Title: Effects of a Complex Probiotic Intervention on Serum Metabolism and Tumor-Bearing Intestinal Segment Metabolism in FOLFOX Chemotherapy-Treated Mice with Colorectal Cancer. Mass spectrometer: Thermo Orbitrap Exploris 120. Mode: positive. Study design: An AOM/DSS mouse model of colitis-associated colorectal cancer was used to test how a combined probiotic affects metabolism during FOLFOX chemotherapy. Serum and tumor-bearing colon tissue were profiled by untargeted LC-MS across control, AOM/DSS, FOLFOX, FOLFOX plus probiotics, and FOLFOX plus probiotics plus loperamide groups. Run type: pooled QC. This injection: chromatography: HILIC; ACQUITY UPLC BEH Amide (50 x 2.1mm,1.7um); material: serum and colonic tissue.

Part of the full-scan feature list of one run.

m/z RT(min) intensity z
304.161 4.52 3.6e5 -
422.978 4.52 2.5e5 -
283.967 4.52 2.4e5 -
868.090 4.52 2.4e5 -
350.066 4.54 2.2e6 1
605.310 4.54 1.5e6 2
368.077 4.54 3.1e5 -
299.970 4.54 2.5e5 -
1018.976 4.54 2.5e5 -
556.137 4.55 6.1e5 1
478.920 4.55 3.6e5 3
174.112 4.55 2.9e5 -
841.415 4.55 2.5e5 -
464.081 4.56 9.9e5 1
307.083 4.56 6.1e5 -
582.165 4.56 3.2e5 -
389.105 4.56 2.6e5 -
635.141 4.57 1.0e6 1
754.179 4.57 7.1e5 -
763.906 4.57 5.3e5 2
669.079 4.57 4.4e5 1
651.114 4.57 3.1e5 -
509.941 4.57 3.0e5 -
671.044 4.58 6.3e5 3
457.258 4.58 4.8e5 2
601.335 4.58 4.3e5 1
681.048 4.58 3.9e5 3
463.588 4.59 9.2e5 3
184.006 4.59 6.7e5 -
415.135 4.59 3.7e5 -
234.087 4.59 2.9e5 -
893.458 4.60 7.6e5 3
455.155 4.60 3.7e5 -
754.910 4.61 1.0e6 -
754.660 4.61 1.0e6 -
325.092 4.61 9.2e5 -
347.074 4.61 7.6e5 -
754.409 4.61 6.7e5 -
243.151 4.61 3.7e5 -
796.226 4.61 3.4e5 -
304.098 4.61 3.2e5 -
556.820 4.61 3.2e5 2
273.174 4.61 2.8e5 -
185.071 4.62 3.2e6 -
222.029 4.62 2.1e6 -
525.292 4.62 1.2e6 -
125.000 4.62 1.1e6 -
394.087 4.62 9.8e5 -
487.099 4.62 9.0e5 -
98.985 4.62 6.5e5 -
86.096 4.62 6.1e5 -
366.053 4.62 4.8e5 -
204.147 4.62 4.2e5 -
908.222 4.62 4.0e5 -
895.935 4.62 3.3e5 -
1114.316 4.62 3.2e5 -
955.484 4.62 3.2e5 -
521.968 4.62 2.7e5 -
198.088 4.62 2.5e5 -
342.017 4.64 1.2e6 -
304.032 4.64 6.4e5 -
539.289 4.64 4.4e5 -
887.790 4.64 3.6e5 -
214.640 4.64 2.4e5 -
286.087 4.65 2.2e6 1
618.354 4.65 8.6e5 3
389.121 4.65 5.5e5 -
264.047 4.66 1.1e6 -
499.974 4.66 3.3e5 -
939.925 4.66 3.1e5 -
185.065 4.66 3.0e5 -
262.032 4.66 2.4e5 -
582.805 4.67 9.7e5 2
207.058 4.67 4.1e5 -
656.222 4.67 3.8e5 -
443.965 4.67 3.1e5 -
393.235 4.67 2.4e5 -
345.078 4.68 9.8e5 -
655.936 4.68 5.5e5 -
486.254 4.68 4.3e5 -
655.792 4.68 3.8e5 -
341.988 4.68 3.1e5 -
352.064 4.68 3.0e5 -
656.079 4.68 2.8e5 -
340.028 4.69 1.2e6 -
326.014 4.69 5.5e5 -
375.224 4.70 1.5e6 -
363.999 4.70 4.0e5 -
474.754 4.70 3.3e5 -
437.261 4.71 2.2e6 2
478.769 4.71 1.7e6 2
442.747 4.71 5.8e5 2
425.207 4.71 5.4e5 -
372.556 4.71 3.8e5 -
323.698 4.72 1.2e6 -
384.539 4.72 2.4e5 -
316.690 4.74 7.6e5 2
357.934 4.74 2.4e5 -
315.080 4.75 3.4e5 -
300.683 4.77 8.6e5 2
